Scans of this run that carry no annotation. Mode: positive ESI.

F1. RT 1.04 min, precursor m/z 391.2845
149.0220 | 1.00
150.0265 | 0.26
155.0766 | 0.14
168.9772 | 0.14
119.0831 | 0.13
84.0797 | 0.12
262.1013 | 0.12
329.1738 | 0.11
100.0738 | 0.11
162.0449 | 0.10
151.0313 | 0.10
173.0846 | 0.10
208.1516 | 0.10
265.0833 | 0.10

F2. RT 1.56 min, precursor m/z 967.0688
922.0081 | 1.00
922.9966 | 0.31
639.1443 | 0.15
922.1812 | 0.14
583.9165 | 0.13
676.7646 | 0.13
718.7663 | 0.12
159.0700 | 0.12
291.2333 | 0.12
161.0189 | 0.11
723.7524 | 0.11
297.0939 | 0.09
641.8358 | 0.09
893.7567 | 0.09

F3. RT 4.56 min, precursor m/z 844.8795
843.1282 | 1.00
843.3735 | 0.67
844.8904 | 0.36
805.6423 | 0.33
543.6111 | 0.32
588.7148 | 0.30
670.5729 | 0.27
370.1279 | 0.26
838.6268 | 0.25
295.1371 | 0.24
369.1266 | 0.24
489.2245 | 0.23
830.1948 | 0.22
559.9533 | 0.22

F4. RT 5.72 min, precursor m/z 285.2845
106.0882 | 1.00
139.1081 | 0.71
270.2851 | 0.69
240.2311 | 0.54
105.0743 | 0.43
208.0884 | 0.43
107.0864 | 0.40
84.0924 | 0.40
157.1304 | 0.40
118.9204 | 0.39
241.2392 | 0.39
217.0168 | 0.38
253.1172 | 0.38
100.0738 | 0.38

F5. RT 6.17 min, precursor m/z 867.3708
453.1668 | 1.00
454.1696 | 0.18
455.1653 | 0.14
438.1929 | 0.04

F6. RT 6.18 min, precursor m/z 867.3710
453.1661 | 1.00
454.1725 | 0.25
437.1953 | 0.21
485.2145 | 0.08
382.8985 | 0.08
473.1010 | 0.07
366.1653 | 0.07
455.8160 | 0.07
605.5353 | 0.07
491.4741 | 0.06
306.0793 | 0.06
603.5467 | 0.06
499.3362 | 0.06
848.2305 | 0.06

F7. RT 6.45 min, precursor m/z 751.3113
337.1049 | 1.00
437.1909 | 0.99
438.1978 | 0.36
338.1107 | 0.24
337.2263 | 0.13
711.9553 | 0.11
436.2026 | 0.10
337.2637 | 0.10
437.2573 | 0.10
265.1611 | 0.09
339.2873 | 0.08
531.2162 | 0.08
184.0758 | 0.08
150.0606 | 0.08

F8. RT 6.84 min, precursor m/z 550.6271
550.6277 | 1.00
184.0720 | 0.19
122.0712 | 0.11
104.1087 | 0.11
193.1974 | 0.10
140.0640 | 0.09
291.1282 | 0.09
315.1034 | 0.09
444.2159 | 0.09
121.1002 | 0.09
155.1013 | 0.09
282.2998 | 0.09
149.1342 | 0.08
279.1940 | 0.08

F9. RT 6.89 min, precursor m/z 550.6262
550.6288 | 1.00
122.1042 | 0.14
322.2678 | 0.14
199.1287 | 0.13
285.1425 | 0.13
184.0741 | 0.13
135.0748 | 0.12
253.1014 | 0.12
124.9975 | 0.12
251.2075 | 0.12
263.1414 | 0.11
207.1404 | 0.11
309.2487 | 0.11
84.0469 | 0.11

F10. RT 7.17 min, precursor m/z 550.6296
550.6273 | 1.00
184.0714 | 0.22
473.3442 | 0.11
530.3499 | 0.10
305.2068 | 0.08
367.3224 | 0.07
180.1400 | 0.07
104.1086 | 0.07
103.0848 | 0.07
548.3674 | 0.07
365.2415 | 0.06
286.1165 | 0.06
227.1350 | 0.06
395.1895 | 0.06

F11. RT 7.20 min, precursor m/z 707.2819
365.1355 | 1.00
366.1395 | 0.28
365.2279 | 0.12
367.1421 | 0.06
364.2470 | 0.05
133.0850 | 0.05
321.2362 | 0.04
317.2063 | 0.04

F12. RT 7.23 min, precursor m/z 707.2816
365.1348 | 1.00
366.1384 | 0.24
184.0732 | 0.13
365.2113 | 0.12
365.2549 | 0.12
367.1017 | 0.11
367.1393 | 0.10
570.3403 | 0.10
153.0656 | 0.09
611.3659 | 0.09
370.1128 | 0.09
407.3581 | 0.09
257.2579 | 0.09
226.1805 | 0.09

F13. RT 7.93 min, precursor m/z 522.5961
522.5960 | 1.00
184.0732 | 0.29
109.0686 | 0.13
164.9326 | 0.12
138.0574 | 0.11
133.0809 | 0.10
125.1342 | 0.10
520.5855 | 0.10
118.0830 | 0.10
320.0662 | 0.10
225.0280 | 0.10
427.3157 | 0.09
224.0183 | 0.09
294.2262 | 0.09

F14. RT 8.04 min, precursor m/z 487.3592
487.3578 | 1.00
189.0326 | 0.10
485.1221 | 0.10
292.3026 | 0.09
249.1384 | 0.09
201.1729 | 0.09
289.0288 | 0.09
231.1006 | 0.08
395.1458 | 0.08
464.7028 | 0.08
233.2450 | 0.08
364.3035 | 0.07
284.2097 | 0.07
303.1958 | 0.07

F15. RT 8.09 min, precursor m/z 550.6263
550.6265 | 1.00
184.0723 | 0.28
98.9810 | 0.21
223.2155 | 0.17
248.2450 | 0.16
320.2188 | 0.15
136.0884 | 0.13
289.0897 | 0.13
298.3317 | 0.13
133.0630 | 0.11
229.1135 | 0.11
321.1978 | 0.11
336.1925 | 0.11
375.2339 | 0.11

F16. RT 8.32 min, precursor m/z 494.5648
494.5656 | 1.00
322.3463 | 0.31
323.3566 | 0.20
209.0787 | 0.14
105.0702 | 0.13
167.0858 | 0.13
478.8296 | 0.13
478.3556 | 0.13
240.2706 | 0.12
340.3674 | 0.12
140.0694 | 0.12
211.1100 | 0.12
321.2336 | 0.11
128.0416 | 0.11

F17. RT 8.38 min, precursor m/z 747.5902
184.0736 | 1.00
605.5502 | 0.33
606.5506 | 0.17
185.0773 | 0.14
391.2778 | 0.07
121.1002 | 0.06
339.2896 | 0.06
138.0575 | 0.06
265.2839 | 0.06
603.5393 | 0.05
264.2724 | 0.05
177.1221 | 0.05
377.3039 | 0.05
363.2425 | 0.05

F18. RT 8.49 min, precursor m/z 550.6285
550.6268 | 1.00
409.3659 | 0.32
264.2713 | 0.19
119.0867 | 0.14
215.0503 | 0.14
184.0694 | 0.14
377.2965 | 0.13
192.1804 | 0.12
184.9797 | 0.11
120.0926 | 0.11
111.0434 | 0.11
305.2311 | 0.11
121.1001 | 0.10
233.0916 | 0.10

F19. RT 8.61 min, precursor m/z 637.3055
581.2413 | 1.00
525.1809 | 0.41
582.2457 | 0.38
637.3057 | 0.36
393.0890 | 0.30
583.2536 | 0.26
337.0209 | 0.17
581.3146 | 0.15
286.3108 | 0.15
147.1133 | 0.14
338.0252 | 0.13
526.1744 | 0.13
469.1171 | 0.12
495.4061 | 0.12

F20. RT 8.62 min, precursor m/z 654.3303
581.2421 | 1.00
637.2994 | 0.73
264.2665 | 0.48
267.1213 | 0.32
582.2485 | 0.32
282.2790 | 0.23
525.1778 | 0.21
323.1823 | 0.20
265.2726 | 0.19
393.0891 | 0.19
638.3111 | 0.17
95.0808 | 0.17
415.1788 | 0.17
305.1412 | 0.14

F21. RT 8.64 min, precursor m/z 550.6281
550.6261 | 1.00
119.0867 | 0.16
263.1315 | 0.12
409.3651 | 0.10
114.0931 | 0.10
191.1420 | 0.10
270.2817 | 0.10
298.3114 | 0.09
134.0717 | 0.09
401.3306 | 0.09
117.9577 | 0.09
199.1175 | 0.09
280.2263 | 0.09
295.2056 | 0.09

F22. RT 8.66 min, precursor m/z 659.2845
659.2855 | 1.00
119.0853 | 0.25
301.1350 | 0.24
138.0575 | 0.23
364.2865 | 0.20
375.2845 | 0.19
98.0636 | 0.16
347.2570 | 0.16
171.1417 | 0.15
177.1168 | 0.15
310.1863 | 0.14
273.0914 | 0.14
320.2655 | 0.14
314.1303 | 0.14

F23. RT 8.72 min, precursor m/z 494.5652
494.5641 | 1.00
270.3145 | 0.09
95.0846 | 0.07
242.2876 | 0.06
110.0653 | 0.06
207.1232 | 0.06
354.1769 | 0.06
315.2939 | 0.06
184.0747 | 0.06
219.1038 | 0.06
340.3093 | 0.05
134.0555 | 0.05
271.3171 | 0.05
138.9956 | 0.05

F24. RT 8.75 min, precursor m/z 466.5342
466.5342 | 1.00
95.0846 | 0.15
214.2543 | 0.14
101.0765 | 0.11
311.2970 | 0.11
238.9722 | 0.10
113.1353 | 0.10
282.0460 | 0.09
97.1014 | 0.09
127.0762 | 0.09
181.0911 | 0.09
464.3440 | 0.09
102.0541 | 0.08
123.0770 | 0.08

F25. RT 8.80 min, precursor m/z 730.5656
184.0733 | 1.00
133.0833 | 0.44
89.0585 | 0.40
177.1127 | 0.25
730.5645 | 0.20
299.2934 | 0.17
337.2687 | 0.14
265.1604 | 0.13
713.5267 | 0.12
589.5178 | 0.12
503.3005 | 0.11
391.2786 | 0.11
117.0892 | 0.11
391.3134 | 0.10

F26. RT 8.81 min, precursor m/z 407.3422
407.3400 | 1.00
184.0715 | 0.46
405.2980 | 0.27
264.2687 | 0.21
361.3040 | 0.14
86.0985 | 0.13
178.1207 | 0.12
124.9985 | 0.11
109.0976 | 0.11
265.1154 | 0.11
292.1770 | 0.11
193.1931 | 0.10
264.0226 | 0.10
121.0640 | 0.10

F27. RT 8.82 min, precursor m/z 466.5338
466.5319 | 1.00
226.2522 | 0.09
275.1976 | 0.08
184.1426 | 0.08
267.1161 | 0.08
418.2989 | 0.08
114.0888 | 0.07
277.2195 | 0.07
242.2807 | 0.07
278.2795 | 0.07
337.2432 | 0.07
329.1483 | 0.07
379.1928 | 0.07
464.3058 | 0.07

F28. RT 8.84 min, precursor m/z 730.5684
184.0733 | 1.00
89.0562 | 0.12
221.1298 | 0.12
133.0849 | 0.11
339.2861 | 0.10
309.1646 | 0.08
341.2963 | 0.07
127.1524 | 0.07
591.5333 | 0.07
730.5756 | 0.07
177.1141 | 0.06
299.3009 | 0.06
135.1232 | 0.06
202.0537 | 0.05

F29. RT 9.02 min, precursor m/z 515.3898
515.3911 | 1.00
160.9003 | 0.13
513.3563 | 0.12
512.5580 | 0.11
321.2835 | 0.11
199.1118 | 0.10
311.2899 | 0.10
235.1312 | 0.09
260.1866 | 0.09
194.1946 | 0.09
83.0838 | 0.09
415.3527 | 0.09
273.1699 | 0.08
164.1212 | 0.08

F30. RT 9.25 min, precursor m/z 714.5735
577.5168 | 1.00
184.0749 | 0.44
177.1122 | 0.26
578.5104 | 0.23
81.0721 | 0.19
133.0832 | 0.17
575.4877 | 0.17
327.2828 | 0.17
352.2499 | 0.16
315.2865 | 0.15
712.7719 | 0.15
536.4417 | 0.15
377.3020 | 0.14
214.1213 | 0.14

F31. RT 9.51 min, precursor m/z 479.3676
254.2839 | 1.00
477.3505 | 0.66
464.5216 | 0.57
258.2778 | 0.56
417.3002 | 0.45
101.0765 | 0.43
111.1230 | 0.41
261.1461 | 0.40
184.0401 | 0.40
246.0577 | 0.37
282.3210 | 0.37
230.1016 | 0.37
107.0888 | 0.36
193.9149 | 0.33

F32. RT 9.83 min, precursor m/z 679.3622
509.1850 | 1.00
621.3062 | 0.83
279.1165 | 0.60
335.1776 | 0.58
565.2500 | 0.48
271.2034 | 0.43
622.3118 | 0.33
223.0518 | 0.30
510.1953 | 0.26
536.5057 | 0.24
453.1243 | 0.23
677.4681 | 0.21
643.2888 | 0.20
264.2736 | 0.20

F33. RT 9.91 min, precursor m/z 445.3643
445.3628 | 1.00
443.3470 | 0.26
105.0682 | 0.25
166.0859 | 0.23
124.0867 | 0.17
311.3286 | 0.15
339.2798 | 0.15
173.1316 | 0.14
103.0526 | 0.14
86.1004 | 0.14
118.9009 | 0.13
199.1483 | 0.13
146.1200 | 0.13
223.1235 | 0.12

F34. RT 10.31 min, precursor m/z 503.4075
503.4068 | 1.00
501.4232 | 0.72
124.0888 | 0.62
459.3867 | 0.49
501.5133 | 0.42
256.2617 | 0.41
121.1002 | 0.38
500.5031 | 0.35
457.3954 | 0.35
501.3832 | 0.34
95.0893 | 0.33
166.0955 | 0.33
445.3058 | 0.31
125.0708 | 0.31

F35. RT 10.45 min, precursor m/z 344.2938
344.2947 | 1.00
328.2624 | 0.31
273.2161 | 0.10
97.0642 | 0.10
314.2495 | 0.10
67.0776 | 0.09
275.1449 | 0.09
155.0616 | 0.09
183.1002 | 0.08
230.0865 | 0.08
228.0738 | 0.08
123.0835 | 0.08
161.0769 | 0.08
256.1113 | 0.08

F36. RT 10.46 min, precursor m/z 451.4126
254.2864 | 1.00
109.0977 | 0.96
226.2516 | 0.93
258.2735 | 0.72
419.4137 | 0.70
271.2352 | 0.60
111.0790 | 0.55
175.1461 | 0.54
431.3850 | 0.53
110.1080 | 0.52
247.1721 | 0.51
93.0719 | 0.50
125.1342 | 0.50
138.0971 | 0.49

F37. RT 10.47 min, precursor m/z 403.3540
403.3545 | 1.00
99.0760 | 0.20
95.0839 | 0.16
401.2687 | 0.16
109.0654 | 0.16
400.3953 | 0.15
124.0846 | 0.14
161.0996 | 0.14
229.1017 | 0.14
257.1527 | 0.14
125.0897 | 0.13
184.0709 | 0.13
204.0536 | 0.13
153.0898 | 0.13

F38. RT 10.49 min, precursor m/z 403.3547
403.3523 | 1.00
163.1142 | 0.23
401.3186 | 0.23
111.0805 | 0.20
143.0877 | 0.17
107.0889 | 0.16
231.1855 | 0.15
98.9831 | 0.15
191.1047 | 0.15
99.0424 | 0.15
322.2607 | 0.14
249.2203 | 0.14
332.0182 | 0.14
151.0825 | 0.13

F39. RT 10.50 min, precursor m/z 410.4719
410.4704 | 1.00
109.0992 | 0.18
145.1054 | 0.16
184.0715 | 0.12
119.0896 | 0.11
187.1790 | 0.10
408.3659 | 0.10
138.0972 | 0.10
172.1124 | 0.09
394.3447 | 0.09
95.0866 | 0.09
111.0791 | 0.09
210.1293 | 0.09
242.2823 | 0.09

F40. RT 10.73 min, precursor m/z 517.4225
517.4240 | 1.00
515.4439 | 0.61
457.4010 | 0.48
514.5388 | 0.47
125.0917 | 0.39
110.1028 | 0.35
515.5345 | 0.35
500.4204 | 0.34
348.2612 | 0.29
515.4000 | 0.28
103.0445 | 0.28
253.1279 | 0.28
272.1559 | 0.27
149.0807 | 0.27

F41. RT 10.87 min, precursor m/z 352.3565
352.3571 | 1.00
152.0934 | 0.22
350.3195 | 0.22
284.2937 | 0.19
253.2375 | 0.15
202.1330 | 0.14
252.1126 | 0.14
265.2322 | 0.14
215.2139 | 0.14
308.1522 | 0.14
219.2128 | 0.13
322.3429 | 0.13
86.0939 | 0.13
297.1317 | 0.13

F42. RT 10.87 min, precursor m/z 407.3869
405.2939 | 1.00
137.1295 | 0.82
214.2555 | 0.77
242.2861 | 0.75
85.0614 | 0.60
349.3046 | 0.57
353.6685 | 0.55
135.1187 | 0.54
195.1239 | 0.54
126.9867 | 0.53
223.1544 | 0.53
187.1545 | 0.52
81.0651 | 0.51
186.2175 | 0.50

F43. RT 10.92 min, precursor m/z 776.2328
355.0687 | 1.00
184.0736 | 0.85
371.1009 | 0.48
359.0281 | 0.43
299.0619 | 0.40
356.0662 | 0.34
429.0920 | 0.30
357.0660 | 0.23
223.0632 | 0.23
297.0820 | 0.22
372.1036 | 0.21
633.5821 | 0.19
445.1189 | 0.18
373.0914 | 0.17

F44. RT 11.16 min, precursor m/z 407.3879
214.2550 | 1.00
123.1145 | 0.79
242.2861 | 0.64
222.1243 | 0.60
184.0808 | 0.58
74.0606 | 0.57
175.1462 | 0.56
102.0743 | 0.55
119.0658 | 0.54
148.1188 | 0.52
350.1819 | 0.51
81.0705 | 0.50
177.1676 | 0.50
251.1729 | 0.50

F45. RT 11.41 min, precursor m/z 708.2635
667.2369 | 1.00
669.2333 | 0.51
668.2393 | 0.29
670.2361 | 0.19
708.2672 | 0.13
685.2502 | 0.06
651.2065 | 0.06
333.0675 | 0.06
433.1230 | 0.05
652.2090 | 0.04

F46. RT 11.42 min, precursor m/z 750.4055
709.3789 | 1.00
184.0707 | 0.78
710.3861 | 0.57
711.3759 | 0.41
667.2352 | 0.29
605.5405 | 0.25
668.2438 | 0.21
712.3828 | 0.21
711.4612 | 0.20
423.2860 | 0.16
748.6164 | 0.15
669.2288 | 0.14
607.5493 | 0.14
173.1525 | 0.11

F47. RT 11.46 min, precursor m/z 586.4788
586.4780 | 1.00
583.4655 | 0.15
583.6006 | 0.14
191.1789 | 0.10
584.4624 | 0.08
584.3013 | 0.08
247.1192 | 0.08
357.3566 | 0.08
582.5984 | 0.08
584.6157 | 0.07
101.0786 | 0.07
217.1023 | 0.07
462.4909 | 0.07
110.0716 | 0.07

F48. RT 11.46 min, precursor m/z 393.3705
149.0235 | 1.00
391.3571 | 0.78
214.2148 | 0.66
141.1318 | 0.51
373.3478 | 0.47
254.1874 | 0.43
139.1129 | 0.41
123.1344 | 0.41
123.1145 | 0.38
290.0982 | 0.38
188.1566 | 0.37
109.1018 | 0.36
111.0812 | 0.36
335.3102 | 0.36

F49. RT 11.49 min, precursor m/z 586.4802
586.4789 | 1.00
584.6046 | 0.15
137.1365 | 0.11
89.0619 | 0.10
195.1267 | 0.10
124.0869 | 0.09
312.2941 | 0.09
164.1543 | 0.09
110.0758 | 0.08
584.4686 | 0.08
137.1016 | 0.08
167.1399 | 0.08
135.0495 | 0.08
359.2982 | 0.08

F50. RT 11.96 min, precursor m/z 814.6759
184.0728 | 1.00
264.2676 | 0.21
635.6138 | 0.20
616.5941 | 0.18
186.0818 | 0.13
814.6780 | 0.12
109.1060 | 0.11
796.6637 | 0.11
617.5984 | 0.09
207.9966 | 0.09
185.0856 | 0.09
554.5059 | 0.09
135.1140 | 0.09
309.2766 | 0.09

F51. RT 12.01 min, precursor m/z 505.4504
505.4535 | 1.00
373.3398 | 0.86
240.2631 | 0.79
284.2894 | 0.77
167.1449 | 0.73
85.1017 | 0.69
227.1981 | 0.67
299.3044 | 0.67
95.0052 | 0.66
256.2959 | 0.65
249.1888 | 0.64
253.2634 | 0.64
54.9104 | 0.63
268.2630 | 0.63

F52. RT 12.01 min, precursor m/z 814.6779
184.0731 | 1.00
264.2659 | 0.31
616.6082 | 0.25
634.6072 | 0.15
185.0769 | 0.13
617.6025 | 0.11
796.6745 | 0.10
797.7014 | 0.09
419.3242 | 0.08
520.8258 | 0.08
104.1147 | 0.08
635.6184 | 0.08
155.1780 | 0.07
135.1140 | 0.07

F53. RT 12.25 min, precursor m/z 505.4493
95.0807 | 1.00
256.2643 | 0.97
252.2862 | 0.94
269.2908 | 0.87
83.0856 | 0.85
90.9799 | 0.85
132.0995 | 0.84
108.0852 | 0.74
240.2654 | 0.74
125.0919 | 0.73
185.1096 | 0.72
419.3323 | 0.72
251.2578 | 0.71
166.1006 | 0.70

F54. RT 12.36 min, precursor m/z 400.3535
400.3583 | 1.00
133.0998 | 0.16
93.0699 | 0.14
125.0697 | 0.14
135.1164 | 0.13
124.8675 | 0.13
313.1903 | 0.12
310.0532 | 0.12
173.1028 | 0.11
177.1289 | 0.11
296.2924 | 0.11
308.2986 | 0.11
322.3178 | 0.11
343.2971 | 0.10

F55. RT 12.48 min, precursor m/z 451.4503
226.2552 | 1.00
436.4968 | 0.91
319.0287 | 0.51
361.1390 | 0.49
120.1004 | 0.41
123.0483 | 0.41
86.9917 | 0.39
109.0832 | 0.38
396.3999 | 0.38
212.2309 | 0.37
129.1258 | 0.37
121.1002 | 0.34
353.3992 | 0.33
123.0814 | 0.33

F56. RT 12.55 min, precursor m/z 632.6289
264.2677 | 1.00
101.0681 | 0.18
124.0835 | 0.18
282.2789 | 0.16
250.2557 | 0.16
252.2656 | 0.15
630.4711 | 0.14
630.5934 | 0.14
232.1537 | 0.13
171.8993 | 0.11
321.2410 | 0.10
111.0959 | 0.10
592.5028 | 0.10
629.6868 | 0.10

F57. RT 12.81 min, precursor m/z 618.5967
264.2662 | 1.00
618.5902 | 0.82
616.5692 | 0.51
121.0981 | 0.30
117.0743 | 0.29
282.2745 | 0.29
615.5377 | 0.24
161.0845 | 0.23
246.1951 | 0.20
313.2185 | 0.19
557.4478 | 0.19
116.0806 | 0.19
135.0332 | 0.18
177.1565 | 0.18

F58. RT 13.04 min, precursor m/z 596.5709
264.2682 | 1.00
265.2624 | 0.26
282.2820 | 0.20
293.3116 | 0.19
282.3094 | 0.17
510.5787 | 0.16
252.2622 | 0.15
593.5455 | 0.14
124.1155 | 0.14
137.1284 | 0.14
536.5683 | 0.13
284.2930 | 0.13
594.6275 | 0.13
113.0951 | 0.13

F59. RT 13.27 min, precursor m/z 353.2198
230.1403 | 1.00
148.0870 | 0.85
124.0850 | 0.18
254.1397 | 0.14
231.1364 | 0.12
149.0878 | 0.10
147.0874 | 0.08
187.1190 | 0.07
189.1152 | 0.07
146.0262 | 0.06
220.0610 | 0.06
256.1260 | 0.06
116.8764 | 0.06
131.0568 | 0.06

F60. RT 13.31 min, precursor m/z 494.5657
494.5630 | 1.00
334.9692 | 0.10
316.9974 | 0.09
198.8791 | 0.08
255.1166 | 0.08
184.0765 | 0.08
97.1014 | 0.08
469.1058 | 0.08
241.2669 | 0.08
259.7763 | 0.07
200.9730 | 0.07
304.1730 | 0.07
478.5384 | 0.07
158.9922 | 0.07

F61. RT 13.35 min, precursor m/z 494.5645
494.5628 | 1.00
184.0698 | 0.40
86.0948 | 0.16
132.0995 | 0.15
237.9868 | 0.14
388.0818 | 0.13
226.8956 | 0.13
376.1912 | 0.13
314.8493 | 0.13
401.9639 | 0.13
208.0167 | 0.12
271.0032 | 0.12
316.9585 | 0.12
376.7891 | 0.12

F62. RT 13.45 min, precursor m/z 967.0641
922.0099 | 1.00
923.0859 | 0.19
922.9995 | 0.19
782.0194 | 0.15
799.7119 | 0.15
527.6934 | 0.13
125.0616 | 0.13
266.9049 | 0.13
828.3571 | 0.13
678.2075 | 0.12
496.2445 | 0.12
603.1116 | 0.12
214.9133 | 0.12
215.0299 | 0.12

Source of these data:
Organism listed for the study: Pseudomonas aeruginosa group
Instrument: maXis
Material: sputum culture in artificial CF medium
Health: cystic fibrosis
Setting: pH 5
Project: WinCF pH Experiments
Tags: cystic fibrosis
